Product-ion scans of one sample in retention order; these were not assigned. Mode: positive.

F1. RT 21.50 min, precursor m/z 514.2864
Mass | relative abundance
100.0467 | 100
101.0479 | 32
117.0498 | 46
161.0810 | 17
177.0926 | 17
186.9130 | 16
215.1248 | 32
217.0940 | 30
226.1017 | 11
228.1097 | 14
232.9649 | 12
321.1741 | 25
341.8287 | 25
345.0629 | 22
374.7669 | 37
382.2087 | 16
404.8042 | 12
455.2330 | 10

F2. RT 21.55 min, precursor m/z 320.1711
Mass | relative abundance
100.0481 | 100
100.1344 | 4
101.0455 | 17
104.9968 | 10
105.0226 | 5
113.8884 | 6
119.1353 | 4
125.0570 | 51
144.9408 | 4
170.1006 | 10
172.9361 | 33
182.1607 | 4
183.1003 | 8
185.1058 | 6
212.2691 | 4
220.1063 | 14
220.1537 | 11
299.3274 | 7

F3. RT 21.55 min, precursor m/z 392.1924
Mass | relative abundance
100.0469 | 100
112.9881 | 36
122.0608 | 7
122.0787 | 5
125.0608 | 6
137.0574 | 20
138.0847 | 17
145.8459 | 6
146.9362 | 8
152.9890 | 5
168.9718 | 28
169.0235 | 5
173.0595 | 11
198.8902 | 7
241.8312 | 42
262.1367 | 7
291.0707 | 5
380.3067 | 5

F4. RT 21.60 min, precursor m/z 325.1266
Mass | relative abundance
110.0778 | 8
111.0943 | 100
112.1132 | 38
113.8866 | 11
118.8360 | 11
136.9207 | 33
144.9282 | 21
154.0789 | 52
161.8448 | 11
162.9090 | 45
176.8926 | 15
193.2269 | 6
202.9094 | 26
213.2634 | 8
220.0220 | 6
228.1245 | 8
260.9806 | 8
312.1459 | 6

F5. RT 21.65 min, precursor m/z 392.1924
Mass | relative abundance
100.0465 | 100
108.0784 | 14
110.0651 | 15
137.0929 | 22
156.0446 | 7
156.8847 | 25
159.0779 | 12
203.8865 | 16
209.0957 | 37
214.1287 | 11
215.0514 | 21
220.1056 | 15
220.9207 | 21
221.0972 | 34
223.8270 | 26
235.1508 | 10
276.8584 | 14
296.8609 | 17

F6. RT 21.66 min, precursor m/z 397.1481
Mass | relative abundance
111.0871 | 20
123.0538 | 55
136.0680 | 27
149.8100 | 12
160.9802 | 17
171.0628 | 38
174.9590 | 39
182.8669 | 100
214.8495 | 34
215.8622 | 12
230.8851 | 23
249.0096 | 47
250.8888 | 13
269.9503 | 12
287.1331 | 32
294.9078 | 18
375.7756 | 12
378.8671 | 14

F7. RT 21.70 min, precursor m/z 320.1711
Mass | relative abundance
100.0497 | 100
101.0072 | 16
121.0440 | 5
121.9550 | 39
124.1208 | 31
125.0530 | 24
126.0628 | 27
129.0652 | 22
130.8830 | 10
136.9293 | 20
151.9850 | 5
152.8981 | 6
157.9211 | 45
172.9327 | 26
184.8890 | 23
188.9210 | 5
202.9078 | 36
279.9479 | 6

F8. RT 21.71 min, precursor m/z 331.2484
Mass | relative abundance
105.0689 | 71
107.0840 | 100
109.1047 | 29
121.1018 | 28
125.0926 | 19
131.0882 | 9
135.8765 | 33
140.9139 | 6
141.0627 | 14
148.0741 | 24
163.9122 | 33
165.0719 | 15
200.9175 | 25
207.1038 | 17
214.8663 | 28
216.9551 | 13
244.1005 | 7
297.1488 | 44

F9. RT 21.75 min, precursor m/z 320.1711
Mass | relative abundance
100.0474 | 100
119.0825 | 14
120.9781 | 10
123.0725 | 5
125.0618 | 27
130.0724 | 5
157.9932 | 12
178.9514 | 30
179.0826 | 21
186.9088 | 9
193.7735 | 4
198.8906 | 11
202.9031 | 25
203.0882 | 4
205.1247 | 4
220.9131 | 6
256.8337 | 10
259.0838 | 24

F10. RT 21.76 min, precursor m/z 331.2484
Mass | relative abundance
105.0715 | 89
106.0688 | 15
107.0834 | 99
117.0478 | 10
121.1090 | 16
125.1039 | 10
128.9451 | 37
129.0715 | 10
131.0818 | 29
133.0937 | 8
145.1001 | 11
146.1136 | 9
147.0807 | 33
156.8653 | 10
178.9991 | 24
212.8535 | 100
232.8312 | 11
270.9707 | 11

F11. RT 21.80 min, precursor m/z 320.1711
Mass | relative abundance
100.0474 | 100
101.0520 | 9
101.0735 | 4
105.0863 | 3
109.0293 | 31
122.9457 | 8
128.0403 | 5
128.8676 | 6
136.9327 | 5
144.1152 | 5
154.8924 | 5
171.0640 | 6
177.9971 | 4
180.8844 | 9
220.9237 | 14
258.8346 | 7
275.1935 | 3
285.3083 | 4

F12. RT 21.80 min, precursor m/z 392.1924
Mass | relative abundance
100.0504 | 64
101.0501 | 66
107.0522 | 39
117.0572 | 100
120.0423 | 42
121.0646 | 45
136.0602 | 35
136.9903 | 62
146.1051 | 65
158.0675 | 37
169.0922 | 35
179.0850 | 32
185.1006 | 64
198.8917 | 35
215.0807 | 45
248.1129 | 68
258.8604 | 34
292.8528 | 72

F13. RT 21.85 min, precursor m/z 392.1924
Mass | relative abundance
100.0463 | 100
101.0492 | 22
107.0471 | 23
107.0796 | 22
131.0870 | 14
132.0666 | 11
136.0612 | 21
137.0658 | 17
142.9280 | 21
149.0191 | 38
150.0518 | 22
151.0659 | 10
159.0893 | 16
202.8912 | 10
214.0702 | 12
221.1174 | 12
240.8525 | 19
261.1265 | 20

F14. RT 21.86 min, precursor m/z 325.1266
Mass | relative abundance
106.1451 | 6
119.0867 | 14
125.0363 | 18
131.1519 | 7
145.0970 | 22
146.0997 | 8
147.9853 | 6
151.0768 | 59
194.0551 | 14
198.9826 | 6
202.9063 | 100
202.9548 | 14
203.1453 | 5
213.1895 | 6
216.0594 | 16
220.9076 | 13
239.9219 | 7
262.8791 | 20

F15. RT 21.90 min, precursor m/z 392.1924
Mass | relative abundance
100.0475 | 97
130.0259 | 12
134.9926 | 40
136.0648 | 100
136.9283 | 13
147.0788 | 15
147.0963 | 12
152.0834 | 13
160.0889 | 14
188.0879 | 20
189.0387 | 12
202.9071 | 18
211.9975 | 28
222.1037 | 14
227.0489 | 14
227.0966 | 12
232.0902 | 20
248.1349 | 22

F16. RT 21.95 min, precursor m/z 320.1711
Mass | relative abundance
100.0496 | 100
101.0599 | 12
107.0855 | 25
121.9502 | 24
131.9720 | 9
132.0882 | 24
140.9178 | 12
141.0347 | 13
154.0801 | 9
154.1035 | 7
165.0619 | 75
171.0700 | 8
183.0809 | 15
188.9297 | 16
193.0994 | 9
195.1121 | 6
202.9030 | 12
292.1538 | 30

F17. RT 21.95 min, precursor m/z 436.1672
Mass | relative abundance
166.0975 | 17
226.0840 | 8
254.0776 | 27
255.1203 | 26
256.1075 | 16
267.0944 | 8
269.1277 | 12
278.1172 | 12
282.1008 | 9
283.1189 | 100
284.1262 | 24
285.1271 | 15
297.1411 | 14
299.1130 | 43
311.1472 | 10
336.0503 | 11
365.0917 | 36
393.1201 | 9

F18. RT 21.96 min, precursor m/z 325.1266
Mass | relative abundance
109.0622 | 15
115.0025 | 15
116.0681 | 20
118.0786 | 13
126.1226 | 22
127.0560 | 22
130.9095 | 53
140.9496 | 21
152.9025 | 12
154.8755 | 31
163.1063 | 100
188.9128 | 30
200.9764 | 29
202.9083 | 18
220.9151 | 78
248.9440 | 41
297.1498 | 12
303.7840 | 26

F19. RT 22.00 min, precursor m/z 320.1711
Mass | relative abundance
100.0133 | 10
100.0486 | 100
100.9264 | 8
101.0471 | 52
114.9373 | 36
126.0638 | 23
134.1472 | 4
147.0695 | 9
152.8971 | 13
163.0280 | 11
175.0913 | 4
176.9393 | 18
184.8966 | 8
196.9429 | 7
202.9027 | 21
220.9202 | 11
288.8680 | 3
305.2653 | 3

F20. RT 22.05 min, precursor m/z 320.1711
Mass | relative abundance
100.0480 | 100
100.1374 | 10
104.0815 | 8
125.0575 | 12
128.0573 | 14
128.9983 | 15
133.8727 | 11
140.9696 | 6
141.0028 | 7
143.0486 | 13
152.9069 | 6
162.0906 | 15
174.9529 | 21
182.9024 | 13
187.0408 | 12
202.9014 | 24
214.8566 | 6
270.8112 | 12

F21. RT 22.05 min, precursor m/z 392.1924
Mass | relative abundance
100.0466 | 100
101.0466 | 12
119.0835 | 32
121.1013 | 29
133.0941 | 10
159.0810 | 11
172.1096 | 15
204.0599 | 16
214.8689 | 13
216.8914 | 25
220.9189 | 17
232.8825 | 10
240.8345 | 31
263.1438 | 13
274.8394 | 10
276.8361 | 25
298.9350 | 17
300.8521 | 18

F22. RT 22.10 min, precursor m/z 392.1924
Mass | relative abundance
100.0446 | 100
114.9060 | 11
121.0625 | 18
123.1184 | 29
136.0562 | 23
151.1911 | 7
160.8862 | 30
179.0631 | 48
179.1217 | 8
179.1536 | 7
184.8906 | 6
198.0270 | 14
201.8763 | 17
290.1308 | 11
302.8278 | 6
351.9288 | 24
363.1906 | 11
377.9774 | 7

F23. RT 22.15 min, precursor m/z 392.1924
Mass | relative abundance
100.0487 | 100
100.0807 | 26
107.0490 | 16
108.0450 | 42
128.9371 | 8
150.0720 | 8
154.0850 | 20
180.0583 | 21
186.0834 | 7
209.0396 | 13
217.1013 | 46
220.9168 | 43
233.8593 | 9
235.0931 | 9
248.1091 | 8
248.1579 | 9
258.8586 | 37
379.8417 | 9

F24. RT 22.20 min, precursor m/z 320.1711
Mass | relative abundance
100.0077 | 6
100.0453 | 100
101.0537 | 19
116.0449 | 25
125.0594 | 13
132.9974 | 4
136.0617 | 24
136.1106 | 3
136.9223 | 20
137.1004 | 23
140.9668 | 5
171.0564 | 18
184.9092 | 12
196.9651 | 4
202.9084 | 11
261.0827 | 5
277.1547 | 8
292.1649 | 16

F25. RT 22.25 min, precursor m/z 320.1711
Mass | relative abundance
100.0491 | 100
128.8748 | 8
140.9104 | 7
140.9303 | 5
145.0214 | 15
149.0488 | 10
149.0818 | 7
156.8632 | 8
173.0608 | 15
180.0688 | 18
180.1104 | 5
182.9190 | 24
184.1063 | 9
202.8961 | 29
211.0724 | 8
224.8755 | 11
230.8497 | 5
245.1001 | 8

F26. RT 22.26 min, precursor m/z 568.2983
Mass | relative abundance
100.0460 | 100
125.0635 | 25
129.0568 | 42
137.0701 | 76
180.0703 | 17
206.2036 | 23
266.1041 | 20
312.1088 | 31
319.7755 | 46
320.1762 | 34
324.0880 | 10
357.0255 | 19
369.1449 | 30
405.8463 | 14
413.1174 | 38
425.3265 | 13
442.2133 | 35
442.2750 | 12

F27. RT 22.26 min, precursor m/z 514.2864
Mass | relative abundance
100.0469 | 65
101.0295 | 18
109.1016 | 21
117.0529 | 57
120.0933 | 11
129.1019 | 61
193.1287 | 39
243.0941 | 49
271.1713 | 68
284.1002 | 13
316.3067 | 17
324.8101 | 100
325.0282 | 9
328.7649 | 25
332.3070 | 14
345.0874 | 15
345.2254 | 9
381.1989 | 22

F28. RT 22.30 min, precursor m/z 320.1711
Mass | relative abundance
100.0450 | 100
100.0869 | 9
101.0511 | 68
102.0660 | 9
110.9037 | 9
111.0436 | 26
112.8718 | 53
119.8371 | 10
125.0590 | 32
142.9034 | 13
148.8946 | 22
154.9562 | 45
158.9000 | 15
159.8935 | 46
178.0910 | 72
191.0997 | 9
202.9015 | 30
262.8820 | 23

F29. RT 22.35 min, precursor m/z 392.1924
Mass | relative abundance
100.0501 | 100
100.9869 | 44
101.0472 | 20
129.0298 | 20
136.0546 | 28
137.0609 | 12
149.0204 | 32
163.0468 | 56
169.9240 | 11
180.1117 | 8
180.9444 | 14
181.0768 | 6
189.1226 | 13
204.9198 | 7
214.8571 | 8
262.8564 | 30
266.0753 | 10
284.1152 | 16

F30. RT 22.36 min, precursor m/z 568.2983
Mass | relative abundance
100.0474 | 100
100.1074 | 6
101.0572 | 30
117.0491 | 15
137.0916 | 26
138.1530 | 7
162.9968 | 10
163.0246 | 9
169.0937 | 42
177.0495 | 30
302.1481 | 12
384.0934 | 5
386.4606 | 7
392.1389 | 5
416.1220 | 7
428.7982 | 19
429.8053 | 5
531.6228 | 6

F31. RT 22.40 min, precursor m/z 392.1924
Mass | relative abundance
100.0456 | 94
101.0494 | 43
101.0746 | 25
107.0504 | 35
109.0692 | 12
112.9859 | 17
115.0012 | 80
136.0614 | 100
136.9364 | 32
184.9080 | 14
196.9206 | 15
213.1586 | 20
248.8715 | 28
254.8615 | 25
286.7861 | 40
292.8336 | 44
317.8523 | 11
369.8544 | 11

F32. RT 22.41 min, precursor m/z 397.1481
Mass | relative abundance
112.1037 | 27
129.0404 | 12
132.0707 | 100
150.9105 | 29
150.9702 | 15
159.1133 | 9
209.1387 | 16
214.8542 | 8
215.1030 | 19
217.8594 | 21
220.9361 | 15
240.8940 | 47
241.0849 | 8
248.8522 | 21
262.8754 | 17
262.9179 | 9
267.9428 | 40
378.0006 | 10

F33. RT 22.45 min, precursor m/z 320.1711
Mass | relative abundance
100.0476 | 100
100.1309 | 16
100.8980 | 10
100.9415 | 18
101.0494 | 28
103.0745 | 26
125.0573 | 32
129.0764 | 24
130.0810 | 49
134.9072 | 30
136.0852 | 20
139.0066 | 29
172.9262 | 41
194.0705 | 22
198.9321 | 12
220.9198 | 42
246.8848 | 34
247.0744 | 30

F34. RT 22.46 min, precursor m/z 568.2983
Mass | relative abundance
100.0470 | 100
119.0769 | 33
125.0603 | 8
143.0697 | 7
143.0918 | 5
157.0426 | 6
179.1166 | 5
225.1581 | 4
319.0842 | 7
333.1026 | 18
343.0999 | 13
353.1438 | 5
397.1491 | 3
398.4034 | 4
413.2437 | 6
420.1068 | 8
432.7116 | 8
447.7206 | 3

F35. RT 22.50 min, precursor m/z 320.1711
Mass | relative abundance
100.0451 | 100
100.1078 | 11
101.0542 | 31
125.0588 | 43
135.9949 | 12
136.0339 | 8
140.9185 | 37
152.8976 | 22
156.8838 | 23
162.9049 | 27
198.8923 | 12
201.0620 | 9
202.9086 | 57
205.8788 | 23
212.9647 | 12
220.9333 | 25
266.9423 | 20
297.0597 | 12

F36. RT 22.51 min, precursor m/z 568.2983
Mass | relative abundance
100.0517 | 100
113.0616 | 62
127.0428 | 12
131.1129 | 9
143.0765 | 25
164.9670 | 11
174.0120 | 30
223.0965 | 46
223.1478 | 14
257.0591 | 18
263.0994 | 11
305.3525 | 20
405.0722 | 15
407.8779 | 28
445.6951 | 20
463.7104 | 44
503.9463 | 20
541.2244 | 25

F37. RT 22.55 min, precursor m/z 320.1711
Mass | relative abundance
100.0467 | 100
107.0879 | 6
119.0471 | 16
127.0617 | 17
132.8655 | 9
134.8931 | 13
149.9916 | 4
152.9029 | 9
156.9973 | 11
157.0330 | 4
171.0594 | 18
191.0612 | 5
202.9075 | 4
206.1230 | 5
213.8484 | 14
292.1597 | 4
293.2678 | 4
312.9225 | 5

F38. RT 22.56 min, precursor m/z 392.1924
Mass | relative abundance
100.0480 | 100
102.0857 | 9
135.0763 | 29
136.0662 | 20
200.8934 | 17
206.2068 | 10
216.8931 | 32
231.0842 | 19
232.8874 | 17
253.0938 | 12
256.0965 | 12
256.2396 | 6
260.8648 | 48
280.9072 | 6
310.8612 | 7
320.8923 | 14
354.2008 | 6
381.0206 | 7

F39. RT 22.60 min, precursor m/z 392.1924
Mass | relative abundance
100.0462 | 100
108.0452 | 47
111.9665 | 17
119.0830 | 27
129.0353 | 21
136.9276 | 19
142.0577 | 9
154.0487 | 18
160.9278 | 43
163.0840 | 11
169.9655 | 8
172.0348 | 26
180.1113 | 12
283.1790 | 8
294.8420 | 8
296.7730 | 10
298.2579 | 8
300.1118 | 12

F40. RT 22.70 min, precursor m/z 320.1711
Mass | relative abundance
100.0141 | 4
100.0477 | 100
100.0928 | 15
101.0579 | 29
117.1071 | 4
128.9445 | 13
130.9555 | 5
134.8919 | 27
143.0879 | 43
150.8968 | 5
172.9245 | 20
181.1028 | 26
183.9173 | 14
184.8951 | 29
202.9094 | 42
204.0358 | 15
210.9705 | 7
218.8758 | 5

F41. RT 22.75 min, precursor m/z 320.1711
Mass | relative abundance
100.0462 | 100
101.1054 | 8
105.0665 | 21
110.1424 | 12
122.8694 | 9
125.0572 | 70
126.0408 | 8
138.1215 | 17
138.1446 | 15
140.9196 | 23
144.0875 | 19
148.9675 | 12
183.9134 | 9
201.9167 | 18
202.9048 | 42
203.7803 | 7
285.8016 | 9
315.2361 | 10

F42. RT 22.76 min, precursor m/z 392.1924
Mass | relative abundance
100.0487 | 100
100.1005 | 13
101.0427 | 48
105.0711 | 35
136.0627 | 31
160.9923 | 9
186.8825 | 14
192.8597 | 9
204.0726 | 30
210.9241 | 29
213.8750 | 33
232.8624 | 25
242.8642 | 40
254.8447 | 40
259.2276 | 13
271.8378 | 25
306.9008 | 33
379.9395 | 14

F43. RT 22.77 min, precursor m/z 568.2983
Mass | relative abundance
100.0469 | 100
100.8578 | 6
101.0436 | 14
101.0846 | 4
102.0974 | 5
125.0579 | 5
125.0940 | 6
127.1046 | 11
143.0838 | 5
202.0878 | 9
281.1781 | 18
325.1956 | 5
383.6848 | 3
387.1610 | 5
418.7255 | 6
474.9575 | 3
532.4711 | 4
551.1357 | 3

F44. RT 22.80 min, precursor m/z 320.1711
Mass | relative abundance
100.0474 | 100
128.9446 | 5
147.0477 | 7
158.0164 | 4
162.9608 | 7
174.8788 | 14
174.9243 | 12
174.9796 | 22
184.8927 | 19
186.8273 | 9
196.8580 | 9
196.9916 | 4
202.9139 | 7
204.8981 | 8
213.9169 | 4
215.8880 | 4
220.9051 | 16
256.1297 | 4

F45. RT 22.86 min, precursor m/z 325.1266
Mass | relative abundance
105.0526 | 100
107.0690 | 65
116.9898 | 8
136.0959 | 10
136.8938 | 31
146.9106 | 26
146.9436 | 7
150.9585 | 8
151.1028 | 10
152.8533 | 8
160.9136 | 66
207.1203 | 25
214.8494 | 16
220.9146 | 17
262.8747 | 22
264.8808 | 11
268.1066 | 27
314.8020 | 13

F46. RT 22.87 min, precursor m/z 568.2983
Mass | relative abundance
100.0484 | 100
133.0824 | 17
155.0834 | 8
189.0958 | 13
195.0914 | 6
197.0889 | 31
209.1346 | 6
228.1604 | 28
245.1026 | 9
275.1499 | 6
285.1327 | 17
286.8879 | 13
305.3516 | 12
336.0247 | 9
385.1191 | 7
417.9749 | 6
435.2101 | 33
552.2650 | 8

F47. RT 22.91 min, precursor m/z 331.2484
Mass | relative abundance
105.0698 | 49
107.0850 | 100
109.1029 | 10
110.0974 | 16
117.0715 | 8
118.0714 | 24
119.0875 | 25
121.0982 | 17
123.1107 | 8
128.9992 | 21
133.0949 | 21
134.8926 | 29
142.9308 | 18
143.9141 | 25
203.1383 | 9
214.8555 | 44
226.1419 | 52
227.8636 | 27

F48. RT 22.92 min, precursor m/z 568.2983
Mass | relative abundance
100.0471 | 100
100.0963 | 10
101.0477 | 21
125.0598 | 7
133.0821 | 31
155.9521 | 5
171.0611 | 7
177.0561 | 9
269.3053 | 10
289.1220 | 8
289.8028 | 10
301.0296 | 8
326.7851 | 8
371.7782 | 16
409.8030 | 5
476.9200 | 6
508.3334 | 12
514.1436 | 10

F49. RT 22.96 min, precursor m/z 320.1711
Mass | relative abundance
100.0469 | 100
100.9191 | 3
100.9955 | 4
101.0413 | 11
114.9874 | 3
121.0670 | 3
125.0537 | 3
126.1284 | 7
140.9150 | 26
169.0962 | 8
173.1526 | 4
184.8952 | 7
198.8734 | 5
202.9069 | 27
202.9491 | 7
233.2444 | 6
243.2169 | 4
244.9022 | 5

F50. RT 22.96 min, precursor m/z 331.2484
Mass | relative abundance
105.0675 | 100
106.0711 | 9
109.0974 | 17
112.0779 | 15
115.0502 | 31
115.1090 | 10
120.0924 | 9
121.1011 | 36
131.0861 | 27
133.0949 | 10
140.9173 | 18
147.1206 | 13
149.1290 | 11
174.8677 | 9
196.9285 | 14
206.8177 | 13
214.8557 | 26
243.8903 | 13

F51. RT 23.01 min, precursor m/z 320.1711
Mass | relative abundance
100.0452 | 100
100.0920 | 7
101.0484 | 9
113.0546 | 13
118.9156 | 15
125.0599 | 7
128.8604 | 18
130.8660 | 20
136.9246 | 7
140.9058 | 7
157.0088 | 24
186.9021 | 11
200.9322 | 8
202.9216 | 23
215.1636 | 25
244.8121 | 8
307.1753 | 6
316.7753 | 8

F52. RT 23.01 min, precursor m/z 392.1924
Mass | relative abundance
100.0463 | 100
106.0645 | 7
107.0502 | 15
115.0701 | 3
136.0625 | 5
142.9867 | 7
152.9118 | 3
156.8943 | 12
185.0836 | 15
204.0862 | 11
208.9914 | 7
213.0836 | 9
222.0614 | 4
235.1025 | 4
244.8713 | 4
258.8655 | 4
292.7908 | 18
341.6636 | 7

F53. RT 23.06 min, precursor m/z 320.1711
Mass | relative abundance
100.0198 | 14
100.0479 | 95
100.0991 | 8
101.0536 | 100
114.0992 | 10
121.9534 | 20
125.0635 | 67
134.8894 | 20
143.0926 | 10
157.1505 | 9
167.0026 | 7
199.0766 | 13
199.8058 | 8
202.9098 | 12
203.9145 | 44
225.8326 | 20
228.8373 | 15
283.0791 | 8

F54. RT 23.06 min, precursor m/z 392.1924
Mass | relative abundance
100.0060 | 13
100.0481 | 100
101.0526 | 13
111.0447 | 8
123.0479 | 44
148.0383 | 28
157.0937 | 8
165.0820 | 18
168.9411 | 48
173.0411 | 12
191.0245 | 10
194.0895 | 35
194.8674 | 7
204.9935 | 13
212.9249 | 7
240.0822 | 22
259.9909 | 6
273.1412 | 22

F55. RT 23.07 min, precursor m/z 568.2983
Mass | relative abundance
100.0459 | 100
101.0481 | 23
113.0536 | 51
117.0468 | 7
189.0502 | 20
225.1571 | 10
227.1441 | 15
229.1438 | 12
248.7436 | 7
252.1290 | 10
259.1190 | 9
329.1197 | 13
340.9442 | 7
363.1409 | 13
368.7863 | 10
391.0913 | 13
394.1516 | 20
511.1796 | 11

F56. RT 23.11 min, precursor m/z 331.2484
Mass | relative abundance
105.0704 | 94
106.0710 | 11
107.0854 | 100
108.0871 | 20
109.1039 | 10
112.8979 | 12
117.0690 | 21
119.0864 | 34
121.1035 | 30
122.1019 | 15
122.9562 | 10
123.0846 | 10
131.0856 | 12
135.1187 | 30
145.0965 | 13
156.0961 | 10
165.9076 | 16
198.8848 | 13

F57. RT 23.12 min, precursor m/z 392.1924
Mass | relative abundance
100.0472 | 100
104.9724 | 18
109.0976 | 12
113.8524 | 8
120.9854 | 21
136.0544 | 8
141.9603 | 37
142.9958 | 17
161.0578 | 44
162.0964 | 11
173.0452 | 21
175.0433 | 16
177.1725 | 9
199.0176 | 15
248.1971 | 17
263.1299 | 5
297.0986 | 21
308.1796 | 6

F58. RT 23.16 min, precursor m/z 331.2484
Mass | relative abundance
105.0705 | 51
107.0856 | 100
108.0899 | 35
109.0995 | 42
111.0813 | 24
115.0476 | 21
119.0844 | 54
121.0993 | 24
122.1071 | 37
128.0580 | 19
132.0904 | 37
133.1004 | 22
135.1132 | 18
140.9088 | 21
143.0848 | 56
145.1007 | 38
156.8905 | 22
166.8743 | 20

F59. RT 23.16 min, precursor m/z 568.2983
Mass | relative abundance
100.0482 | 100
100.9092 | 11
101.0460 | 51
102.9322 | 9
117.0535 | 22
139.1115 | 13
149.0652 | 9
150.0995 | 9
200.1375 | 20
200.1687 | 16
219.0996 | 20
354.9595 | 21
357.0834 | 8
411.1467 | 12
467.2342 | 7
499.4877 | 7
551.2963 | 19
552.3177 | 6

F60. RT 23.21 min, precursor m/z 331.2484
Mass | relative abundance
105.0690 | 85
107.0856 | 100
109.0688 | 24
109.1007 | 73
110.1042 | 11
117.0653 | 29
118.9168 | 12
119.0838 | 33
120.0917 | 9
121.1009 | 25
129.0713 | 14
131.0837 | 21
134.8900 | 9
135.0326 | 20
135.1133 | 14
144.0907 | 8
149.1340 | 17
160.9086 | 23

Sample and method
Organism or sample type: Homo sapiens
MS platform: 6530 QTOF
Time: 4 h
Study: sildenafil human invitro metabolites as time
MassIVE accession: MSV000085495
